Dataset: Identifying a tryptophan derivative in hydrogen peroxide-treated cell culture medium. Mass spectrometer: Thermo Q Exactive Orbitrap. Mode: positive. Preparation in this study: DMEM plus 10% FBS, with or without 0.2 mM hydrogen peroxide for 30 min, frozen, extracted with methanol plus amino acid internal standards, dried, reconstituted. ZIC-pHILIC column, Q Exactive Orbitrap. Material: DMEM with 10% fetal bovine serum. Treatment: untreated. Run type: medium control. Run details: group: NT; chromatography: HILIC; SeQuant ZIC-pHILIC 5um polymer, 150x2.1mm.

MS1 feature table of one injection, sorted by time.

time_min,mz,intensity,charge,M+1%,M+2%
13.62,464.1280,4.4e4,-,-,-
13.64,295.0927,5.6e4,-,-,-
13.66,423.0316,3.6e4,-,-,-
13.66,316.9600,3.4e4,-,-,-
13.66,282.0996,3.4e4,-,-,-
13.68,218.9835,1.4e5,-,-,-
13.70,217.9494,5.0e4,-,-,-
13.75,142.9479,3.1e5,-,-,-
13.75,203.0060,1.5e5,1,11,13
13.75,198.9429,1.4e5,-,-,-
13.75,300.8907,7.0e4,-,-,-
13.75,124.0411,5.1e4,-,-,-
13.75,276.9198,4.2e4,-,-,-
13.75,164.9295,4.1e4,-,-,-
13.75,300.9825,3.8e4,-,-,-
13.75,128.9535,3.7e4,-,-,-
13.77,104.1269,4.2e5,1,6,-
13.77,104.0884,3.9e5,1,8,-
13.77,220.9246,8.1e4,-,-,-
13.79,104.0714,4.3e5,-,-,-
13.79,104.0492,1.2e5,-,-,-
13.81,104.1265,3.2e5,1,8,-
13.81,262.9059,5.7e4,-,-,-
13.84,291.0943,3.7e5,1,9,-
13.84,290.0973,2.7e5,1,8,13
13.84,309.1047,8.2e4,1,10,-
13.84,308.1076,5.5e4,-,-,-
13.86,178.1335,1.3e5,-,-,-
13.88,341.0770,1.4e5,1,8,-
13.93,340.0799,1.1e5,-,-,-
13.95,212.1517,8.5e4,-,-,-
13.95,184.0283,6.6e4,-,-,-
13.95,184.1192,6.0e4,-,-,-
13.95,142.9385,5.3e4,-,-,-
13.95,261.0362,5.2e4,-,-,-
13.99,243.1397,1.3e5,-,-,-
13.99,238.0373,5.1e4,-,-,-
13.99,213.0941,4.7e4,-,-,-
14.01,243.6382,1.2e5,2,21,-
14.01,184.1176,9.1e4,-,-,-
14.01,184.0272,8.5e4,-,-,-
14.01,244.1367,4.7e4,-,-,-
14.01,250.0503,3.9e4,-,-,-
14.01,356.6054,3.9e4,2,64,-
14.01,277.1273,3.6e4,-,-,-
14.04,292.1410,3.8e4,-,-,-
14.06,294.1537,8.7e4,1,15,-
14.06,307.6818,7.8e4,-,-,-
14.06,308.1811,7.2e4,-,-,-
14.06,213.0942,5.5e4,-,-,-
14.06,355.0178,4.6e4,-,-,-
14.06,614.4394,3.4e4,-,-,-
14.08,309.5902,4.5e5,-,-,-
14.08,139.0500,6.6e4,-,-,-
14.08,157.0799,6.1e4,-,-,-
14.08,308.6771,5.2e4,-,-,-
14.08,211.9259,4.7e4,-,-,-
14.08,338.3405,4.7e4,-,-,-
14.08,307.7851,4.0e4,-,-,-
14.08,307.2868,4.0e4,-,-,-
14.08,212.2619,3.9e4,-,-,-
14.08,735.1006,3.6e4,-,-,-
14.08,307.8735,3.6e4,-,-,-
14.08,383.2166,3.5e4,-,-,-
14.08,258.6617,3.4e4,-,-,-
14.11,310.0922,3.5e5,-,-,-
14.11,618.1744,3.0e5,-,-,-
14.11,310.5938,2.8e5,-,-,-
14.11,619.1781,2.4e5,-,-,-
14.11,637.1339,2.1e5,1,32,11
14.11,620.1816,1.7e5,-,-,-
14.11,712.1214,1.5e5,-,-,-
14.11,676.0679,1.5e5,-,-,-
14.11,677.0662,1.3e5,-,-,-
14.11,276.0648,1.2e5,2,33,-
14.11,162.9841,1.1e5,-,-,-
14.11,679.0633,8.9e4,-,-,-
14.11,658.1442,8.8e4,-,-,-
14.11,299.0675,8.3e4,2,28,-
14.11,659.1421,7.3e4,1,33,-
14.11,711.1249,7.1e4,-,-,-
14.11,613.8774,6.9e4,-,-,-
14.11,298.5695,6.7e4,-,-,-
14.11,85.0420,6.2e4,-,-,-
14.11,614.8742,6.1e4,1,35,-
14.11,166.9799,4.5e4,-,-,-
14.11,339.5356,4.5e4,2,47,-
14.11,76.9570,4.4e4,-,-,-
14.11,734.1037,4.3e4,-,-,-
14.11,121.9580,3.7e4,-,-,-
14.11,215.0938,3.6e4,-,-,-
14.14,485.1122,2.1e5,-,-,-
14.14,312.6006,1.8e5,-,-,-
14.14,484.1155,1.6e5,-,-,-
14.14,713.1192,1.5e5,1,36,16
14.14,678.0651,1.2e5,-,-,-
14.14,275.5664,1.1e5,-,-,-
14.14,313.0963,1.1e5,-,-,-
14.14,635.1399,1.1e5,-,-,-
14.14,239.1382,1.0e5,1,18,-
14.14,278.0992,8.8e4,-,-,-
14.14,355.0728,7.7e4,-,-,-
14.14,680.0641,7.6e4,1,53,26
14.14,277.1023,7.3e4,-,-,-
14.14,309.5754,6.6e4,2,37,-
14.14,164.9811,6.0e4,-,-,-
14.14,675.0703,5.7e4,-,-,-
14.14,614.4271,5.6e4,-,-,-
14.14,486.1093,5.4e4,1,38,-
14.14,338.5372,4.0e4,-,-,-
14.14,339.0361,3.8e4,-,-,-
14.14,921.2261,3.6e4,1,74,-
14.14,304.1610,3.4e4,-,-,-
14.16,265.1109,4.0e5,1,13,-
14.16,636.1368,2.6e5,-,-,-
14.16,212.1497,1.4e5,-,-,-
14.16,307.6776,1.3e5,-,-,-
14.16,308.1769,1.2e5,-,-,-
14.16,279.0964,5.8e4,-,-,-
14.16,615.4257,5.1e4,-,-,-
14.16,307.1789,4.7e4,-,-,-
14.16,380.1904,3.6e4,-,-,-
14.19,612.1261,3.5e4,-,-,-
14.21,212.0379,1.3e5,-,-,-
14.21,122.0714,7.4e4,-,-,-
14.21,259.1602,4.9e4,-,-,-
14.23,166.0860,4.1e4,-,-,-
14.26,388.1085,4.2e4,-,-,-
14.26,557.1334,4.1e4,1,56,-
14.28,212.0392,1.2e5,-,-,-
14.28,279.0700,8.2e4,-,-,-
14.28,264.0836,7.8e4,-,-,-
14.28,263.0865,7.7e4,-,-,-
14.28,279.5684,5.3e4,2,29,-
14.28,265.0807,4.7e4,-,-,-
14.28,278.5717,3.8e4,-,-,-
14.30,251.0651,5.2e4,-,-,-
14.32,212.1516,1.1e5,-,-,-
14.32,250.0680,9.9e4,-,-,-
14.32,249.0710,9.4e4,-,-,-
14.32,184.1190,5.9e4,-,-,-
14.35,168.9894,5.4e4,-,-,-
14.37,142.9480,6.5e4,-,-,-
14.40,164.9202,3.9e4,-,-,-
14.42,198.9429,9.2e4,-,-,-
14.42,139.0500,6.1e4,-,-,-
14.42,340.0270,4.8e4,-,-,-
14.46,183.9648,4.5e4,-,-,-
14.49,176.9612,3.6e5,-,-,-
14.49,257.9316,6.1e4,-,-,-
14.49,254.9380,4.7e4,-,-,-
14.51,116.0110,3.7e4,-,-,-
14.58,244.0230,1.0e5,-,-,-
14.60,593.0025,7.0e4,-,-,-
14.60,230.9945,6.4e4,-,-,-
14.60,202.9965,5.6e4,1,14,14
14.60,367.9699,5.5e4,-,-,-
14.60,707.9964,4.9e4,-,-,-
14.60,388.1085,4.8e4,-,-,-
14.60,250.0167,3.8e4,-,-,-
14.60,135.0235,3.3e4,-,-,-
14.63,137.9831,2.0e5,-,-,-
14.63,363.0144,1.3e5,-,-,-
14.63,260.0004,1.1e5,-,-,-
14.63,478.0085,6.8e4,-,-,-
14.65,388.6070,1.4e5,-,-,-
14.65,389.1055,1.1e5,1,11,-
14.65,145.9853,7.7e4,-,-,-
14.65,218.9741,6.8e4,-,-,-
14.65,777.2056,4.3e4,1,37,-
14.65,482.9638,3.7e4,-,-,-
14.65,597.9581,3.6e4,-,-,-
14.67,104.0878,5.2e4,-,-,-
14.67,292.9410,4.8e4,-,-,-
14.67,776.2078,4.1e4,-,-,-
14.69,252.9763,1.5e5,-,-,-
14.69,310.0077,3.8e4,-,-,-
14.74,212.1513,8.3e4,-,-,-
14.74,188.1151,5.0e4,-,-,-
14.74,193.9875,4.0e4,-,-,-
14.74,467.1878,3.5e4,-,-,-
14.76,262.8870,1.1e5,-,-,-
14.76,205.1542,9.4e4,-,-,-
14.78,142.9385,3.3e5,-,-,-
14.78,212.0390,8.5e4,-,-,-
14.78,104.0882,5.5e4,-,-,-
14.78,104.1269,4.5e4,-,-,-
14.87,124.0412,5.8e4,-,-,-
14.90,318.8918,3.5e4,-,-,-
14.92,114.0915,4.0e5,-,-,-
14.92,198.9430,1.1e5,-,-,-
14.92,260.1961,1.0e5,1,11,-
14.94,308.0901,2.5e5,-,-,-
14.94,110.0716,1.4e5,-,-,-
14.97,120.0657,3.4e5,-,-,-
14.97,131.1179,3.4e5,1,4,4
14.97,148.0603,1.8e5,-,-,-
15.01,149.0573,1.3e5,-,-,-
15.04,89.0715,3.6e4,-,-,-
15.04,262.8965,3.5e4,-,-,-
